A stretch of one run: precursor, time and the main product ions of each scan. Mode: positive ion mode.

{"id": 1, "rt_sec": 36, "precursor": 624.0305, "mz_values": [477.9877, 540.0037, 622.0286], "intensity_values": [4, 13, 100]}

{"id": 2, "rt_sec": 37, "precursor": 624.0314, "mz_values": [477.9875, 540.0045, 558.0143, 622.0284], "intensity_values": [5, 13, 4, 100]}

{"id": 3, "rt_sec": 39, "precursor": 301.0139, "mz_values": [107.0604, 108.0670, 159.0783, 169.0618, 170.0695, 184.0735, 185.0808, 186.0893, 187.0917, 204.0319, 206.0286, 219.0432, 221.0574, 222.0620, 223.0549], "intensity_values": [9, 28, 7, 6, 10, 4, 73, 100, 12, 13, 4, 7, 52, 12, 13]}

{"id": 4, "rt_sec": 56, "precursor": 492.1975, "mz_values": [170.0477, 172.0435, 190.0543, 208.0654, 265.1212, 266.0294, 283.1310, 283.9955, 284.0422, 284.1364, 285.1271, 286.1270, 301.1428, 302.0520, 303.1386, 304.1421, 379.1140, 397.1230], "intensity_values": [29, 93, 100, 45, 37, 30, 50, 19, 51, 18, 81, 21, 49, 38, 76, 15, 41, 38]}

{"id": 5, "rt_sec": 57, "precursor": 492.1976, "mz_values": [170.0481, 172.0440, 173.0467, 190.0544, 208.0657, 265.1207, 265.9870, 266.0307, 283.1312, 283.9975, 284.0405, 285.1277, 301.1401, 302.0511, 303.1391, 304.1424, 379.1135, 397.1215], "intensity_values": [17, 72, 12, 100, 65, 23, 14, 25, 36, 12, 54, 65, 28, 40, 58, 13, 35, 39]}

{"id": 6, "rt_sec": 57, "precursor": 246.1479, "mz_values": [96.0790, 114.0900, 133.0633, 136.0730, 142.0692, 150.0231, 151.0750, 152.0379, 152.0777, 160.0792, 170.0483, 171.0524, 188.0576, 190.1086, 199.1103, 200.1172, 206.0693, 212.0900], "intensity_values": [11, 18, 8, 82, 30, 6, 100, 25, 11, 54, 62, 9, 40, 6, 8, 6, 22, 5]}

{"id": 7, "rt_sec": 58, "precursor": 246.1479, "mz_values": [96.0815, 114.0901, 133.0642, 135.9855, 136.0733, 142.0687, 151.0741, 151.1547, 152.0377, 153.0392, 160.0807, 170.0477, 171.0508, 188.0576, 189.0604, 190.1075, 199.1111, 206.0678], "intensity_values": [9, 29, 26, 6, 87, 32, 100, 6, 53, 6, 33, 61, 9, 63, 11, 6, 22, 19]}

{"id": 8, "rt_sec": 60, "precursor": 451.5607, "mz_values": [114.0905, 116.0684, 120.0802, 130.0510, 132.0980, 151.0053, 188.0184, 204.0109, 206.0353, 240.1219, 243.1337, 246.7806, 299.0978, 300.1127, 308.1104, 310.0974, 336.1113, 337.1070], "intensity_values": [25, 24, 22, 22, 31, 21, 100, 22, 22, 26, 38, 22, 21, 22, 26, 22, 44, 23]}

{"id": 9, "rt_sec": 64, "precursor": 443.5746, "mz_values": [144.0119, 170.0264, 170.0462, 188.0353, 189.0389, 214.0145, 215.0193, 232.0260, 233.0292, 281.0898, 282.0965, 283.0955, 284.0954, 299.1054, 300.1064, 301.1081, 327.1005, 328.1031], "intensity_values": [20, 48, 17, 37, 19, 37, 29, 29, 34, 34, 55, 44, 21, 88, 100, 69, 19, 28]}

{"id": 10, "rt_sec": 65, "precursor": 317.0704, "mz_values": [96.0791, 114.0900, 150.0566, 159.0586, 202.0660, 203.9863, 204.9915, 205.9838, 206.0965, 220.0802, 221.9972, 222.9968, 223.9927, 242.0037, 280.0848, 282.0996, 299.1074, 307.1155], "intensity_values": [22, 44, 25, 41, 21, 74, 25, 50, 34, 22, 100, 34, 37, 22, 20, 22, 35, 21]}

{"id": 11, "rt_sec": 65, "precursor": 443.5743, "mz_values": [170.0257, 188.0331, 214.0139, 215.0198, 216.0175, 232.0257, 233.0305, 281.0931, 282.0960, 283.0934, 299.1055, 300.1069, 301.1063, 303.1001, 327.1041, 328.1029, 398.0169, 416.0266], "intensity_values": [37, 29, 38, 17, 13, 27, 35, 39, 41, 43, 72, 100, 61, 20, 16, 33, 13, 13]}

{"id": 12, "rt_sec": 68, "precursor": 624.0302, "mz_values": [477.9880, 540.0042, 558.0147, 622.0283], "intensity_values": [5, 12, 5, 100]}

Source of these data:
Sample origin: Homo sapiens
Mass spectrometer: maXis
Study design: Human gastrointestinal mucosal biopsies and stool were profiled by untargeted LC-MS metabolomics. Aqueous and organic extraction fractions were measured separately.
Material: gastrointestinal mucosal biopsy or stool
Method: organic extract, maXis
Project: Human dataset
Tags: Human, Gastrointestinal tract
